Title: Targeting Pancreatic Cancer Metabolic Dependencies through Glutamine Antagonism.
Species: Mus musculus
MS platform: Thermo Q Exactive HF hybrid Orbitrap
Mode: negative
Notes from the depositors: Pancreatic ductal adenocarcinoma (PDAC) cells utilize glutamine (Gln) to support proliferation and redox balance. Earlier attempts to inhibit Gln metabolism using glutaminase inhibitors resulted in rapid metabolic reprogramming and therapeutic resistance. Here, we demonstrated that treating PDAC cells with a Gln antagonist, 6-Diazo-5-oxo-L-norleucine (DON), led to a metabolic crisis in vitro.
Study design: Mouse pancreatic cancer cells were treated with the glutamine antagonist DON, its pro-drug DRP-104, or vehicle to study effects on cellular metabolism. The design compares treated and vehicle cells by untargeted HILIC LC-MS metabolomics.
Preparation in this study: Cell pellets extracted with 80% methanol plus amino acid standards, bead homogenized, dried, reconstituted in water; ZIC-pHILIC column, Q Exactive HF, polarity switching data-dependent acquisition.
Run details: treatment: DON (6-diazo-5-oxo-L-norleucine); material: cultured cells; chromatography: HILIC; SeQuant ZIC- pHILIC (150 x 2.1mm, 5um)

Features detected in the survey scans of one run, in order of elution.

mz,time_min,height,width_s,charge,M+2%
93.0176,17.22,4.4e4,27,-,-
185.0808,17.22,2.6e4,69,-,-
114.9350,17.24,1.8e5,5,-,-
91.0364,17.24,4.7e4,11,-,-
174.9541,17.26,3.4e4,14,-,-
122.0231,17.29,3.2e4,5,-,-
172.9153,17.29,2.6e4,14,-,-
419.0873,17.31,5.4e4,24,1,-
96.9855,17.31,2.8e4,15,-,-
118.9503,17.33,4.6e4,112,-,-
208.9336,17.33,3.4e4,42,-,-
80.9640,17.35,7.4e4,8,-,-
94.9631,17.35,7.3e4,8,-,-
93.0176,17.35,4.6e4,8,-,-
190.9724,17.35,4.2e4,8,-,-
128.0355,17.35,3.0e4,13,-,-
96.9515,17.35,2.7e4,5,-,-
158.9432,17.38,1.0e5,26,-,-
94.9965,17.38,8.9e4,9,-,-
191.0676,17.38,5.0e4,7,-,-
91.0369,17.38,4.6e4,7,-,-
128.0347,17.38,4.0e4,38,-,-
157.1226,17.38,2.8e4,38,-,-
169.0973,17.42,3.3e4,34,-,-
114.9350,17.44,1.6e5,7,-,-
94.9625,17.44,9.3e4,28,-,-
91.0050,17.44,5.1e4,27,-,-
127.9824,17.44,3.8e4,25,-,-
122.0215,17.44,3.5e4,15,-,-
117.9272,17.44,3.4e4,8,-,-
170.0193,17.46,2.6e4,54,-,-
165.0185,17.48,7.8e4,42,-,-
236.9204,17.48,3.2e4,150,-,-
329.0106,17.48,3.0e4,16,-,-
114.9350,17.51,1.7e5,9,-,-
158.9431,17.51,9.0e4,45,-,-
94.9960,17.55,9.7e4,11,-,-
91.0365,17.55,5.2e4,11,-,-
191.0664,17.55,5.0e4,12,-,-
96.9857,17.55,3.4e4,31,-,-
256.8947,17.55,2.6e4,143,-,-
94.9630,17.60,7.4e4,8,-,-
122.0222,17.60,2.9e4,19,-,-
157.1224,17.64,2.8e4,35,-,-
126.9038,17.66,1.2e5,101,-,-
94.9962,17.66,9.3e4,9,-,-
80.9640,17.66,8.6e4,39,-,-
191.0668,17.66,4.1e4,13,-,-
91.0366,17.69,5.1e4,17,-,-
169.0974,17.69,3.8e4,28,-,-
176.9349,17.69,3.6e4,52,-,-
170.0200,17.69,3.2e4,71,-,-
172.9980,17.69,3.0e4,50,-,-
116.9502,17.71,2.7e4,13,-,-
122.0229,17.71,2.7e4,9,-,-
179.0553,17.77,3.5e4,55,-,-
122.0247,17.80,2.8e4,7,-,-
94.9629,17.84,9.5e4,15,-,-
91.0053,17.84,5.3e4,30,-,-
190.9717,17.84,3.7e4,36,-,-
127.9830,17.84,3.5e4,30,-,-
172.9162,17.84,3.1e4,30,-,-
116.9046,17.84,2.7e4,30,-,-
122.0235,17.86,3.8e4,11,-,-
96.9513,17.86,2.9e4,31,-,-
93.0176,17.88,4.5e4,43,-,-
94.9626,17.91,9.1e4,4,-,-
169.0974,17.93,4.1e4,34,-,-
114.9350,17.95,1.9e5,12,-,-
165.0185,18.02,1.6e5,20,-,-
209.0084,18.02,9.0e4,14,1,-
157.1226,18.07,2.8e4,31,-,-
94.9962,18.09,1.0e5,36,-,-
91.0368,18.09,5.4e4,9,-,-
172.9983,18.09,3.7e4,32,-,-
128.0341,18.09,3.7e4,105,-,-
122.0235,18.09,3.3e4,12,-,-
116.9501,18.09,3.2e4,16,-,-
96.9857,18.09,2.8e4,20,-,-
121.0282,18.11,5.2e4,259,-,-
94.9629,18.13,9.4e4,18,-,-
91.0055,18.13,5.1e4,15,-,-
93.0176,18.13,4.3e4,11,-,-
190.9720,18.13,2.7e4,14,-,-
96.9514,18.13,2.6e4,15,-,-
91.0363,18.20,4.7e4,9,-,-
122.0253,18.22,3.0e4,7,-,-
94.9625,18.24,9.8e4,11,-,-
195.9050,18.24,9.6e4,112,-,-
91.0050,18.24,5.3e4,13,-,-
127.9825,18.24,4.3e4,18,-,-
172.9155,18.24,3.9e4,18,-,-
116.9043,18.24,3.2e4,18,-,-
190.9707,18.24,2.6e4,18,-,-
96.9509,18.24,2.6e4,18,-,-
117.9274,18.27,8.5e4,47,-,-
80.9640,18.27,7.2e4,19,-,-
114.9350,18.29,1.7e5,12,-,-
135.9698,18.29,7.4e4,217,-,-
99.9244,18.29,2.9e4,78,-,-
